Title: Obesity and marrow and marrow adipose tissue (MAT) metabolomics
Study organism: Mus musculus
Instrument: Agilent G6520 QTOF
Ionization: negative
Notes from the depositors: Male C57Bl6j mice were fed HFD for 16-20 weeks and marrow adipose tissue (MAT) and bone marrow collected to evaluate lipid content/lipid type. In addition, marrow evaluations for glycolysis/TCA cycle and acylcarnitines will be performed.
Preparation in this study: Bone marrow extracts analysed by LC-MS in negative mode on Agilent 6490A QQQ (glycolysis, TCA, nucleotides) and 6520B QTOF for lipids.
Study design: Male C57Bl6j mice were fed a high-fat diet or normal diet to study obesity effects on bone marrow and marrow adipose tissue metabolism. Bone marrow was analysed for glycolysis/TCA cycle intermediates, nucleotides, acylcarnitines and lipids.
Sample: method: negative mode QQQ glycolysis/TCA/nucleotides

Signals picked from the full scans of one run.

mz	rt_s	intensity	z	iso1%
253.222	1917	4.5e2	-	-
230.987	1917	4.5e2	-	-
371.871	1917	3.7e2	-	-
289.911	1918	6.1e2	-	-
486.257	1918	3.8e2	-	-
462.271	1918	3.2e2	-	-
530.316	1918	3.2e2	-	-
249.113	1919	7.4e2	-	-
164.838	1919	4.7e2	-	-
130.993	1919	3.6e2	-	-
198.955	1920	4.9e2	-	-
474.842	1920	3.4e2	-	-
501.269	1921	4.7e2	-	-
421.227	1922	7.8e2	-	-
327.018	1922	7.8e2	-	-
274.053	1922	6.0e2	-	-
463.270	1922	4.6e2	-	-
444.237	1922	3.7e2	-	-
326.023	1922	3.4e2	-	-
402.994	1923	4.3e2	-	-
329.096	1923	3.9e2	-	-
330.920	1924	5.0e2	-	-
314.908	1924	4.1e2	-	-
241.218	1925	5.1e2	-	-
272.883	1926	8.1e2	-	-
194.908	1926	5.7e2	-	-
345.089	1927	4.9e2	-	-
136.891	1928	6.5e2	-	-
311.168	1928	6.3e2	-	-
352.862	1928	5.9e2	-	-
470.259	1928	5.6e2	-	-
513.296	1928	4.5e2	-	-
396.864	1929	7.2e2	-	-
248.047	1930	6.0e2	-	-
253.219	1930	6.0e2	-	-
176.046	1931	6.8e2	-	-
261.059	1931	5.7e2	-	-
470.251	1932	5.1e2	-	-
164.836	1932	4.8e2	-	-
130.992	1932	4.0e2	-	-
488.277	1932	3.8e2	-	-
180.990	1933	4.0e2	-	-
173.958	1934	6.1e2	-	-
339.031	1934	4.9e2	-	-
168.991	1935	6.1e2	-	-
461.270	1937	8.3e2	-	-
314.908	1937	5.7e2	-	-
330.924	1939	5.8e2	-	-
329.093	1939	3.9e2	-	-
325.186	1940	5.2e2	-	-
501.260	1940	4.4e2	-	-
199.805	1941	4.8e2	-	-
444.241	1941	3.6e2	-	-
119.031	1941	3.4e2	-	-
294.889	1942	5.1e2	-	-
257.926	1944	6.8e2	-	-
130.993	1946	5.4e2	-	-
119.032	1947	5.5e2	-	-
517.282	1947	3.5e2	-	-
380.976	1948	5.0e2	-	-
270.902	1949	5.2e2	-	-
199.804	1950	5.9e2	-	-
501.269	1953	4.0e2	-	-
253.020	1955	3.9e2	-	-
290.907	1956	5.6e2	-	-
248.043	1956	4.1e2	-	-
259.922	1956	4.0e2	-	-
269.249	1956	3.5e2	-	-
348.875	1957	5.0e2	-	-
253.221	1958	5.0e2	-	-
272.885	1959	8.1e2	-	-
116.072	1959	5.6e2	-	-
503.277	1960	6.7e2	-	-
335.904	1961	5.0e2	-	-
311.905	1962	6.4e2	-	-
270.900	1963	6.9e2	-	-
339.036	1964	7.4e2	-	-
136.891	1964	5.6e2	-	-
501.265	1964	5.0e2	-	-
488.284	1964	4.8e2	-	-
470.257	1965	4.9e2	-	-
486.253	1965	4.5e2	-	-
372.134	1965	3.1e2	-	-
325.183	1966	6.1e2	-	-
380.973	1966	4.6e2	-	-
248.046	1967	5.0e2	-	-
294.890	1967	4.6e2	-	-
171.138	1968	3.6e2	-	-
208.071	1968	3.5e2	-	-
265.146	1968	3.1e2	-	-
268.900	1969	8.4e2	-	-
293.891	1969	6.3e2	-	-
290.906	1969	5.1e2	-	-
227.203	1970	4.8e2	-	-
276.931	1970	3.2e2	-	-
488.275	1971	5.3e2	-	-
309.103	1971	4.9e2	-	-
444.242	1971	4.5e2	-	-
230.987	1971	3.3e2	-	-
153.868	1971	3.3e2	-	-
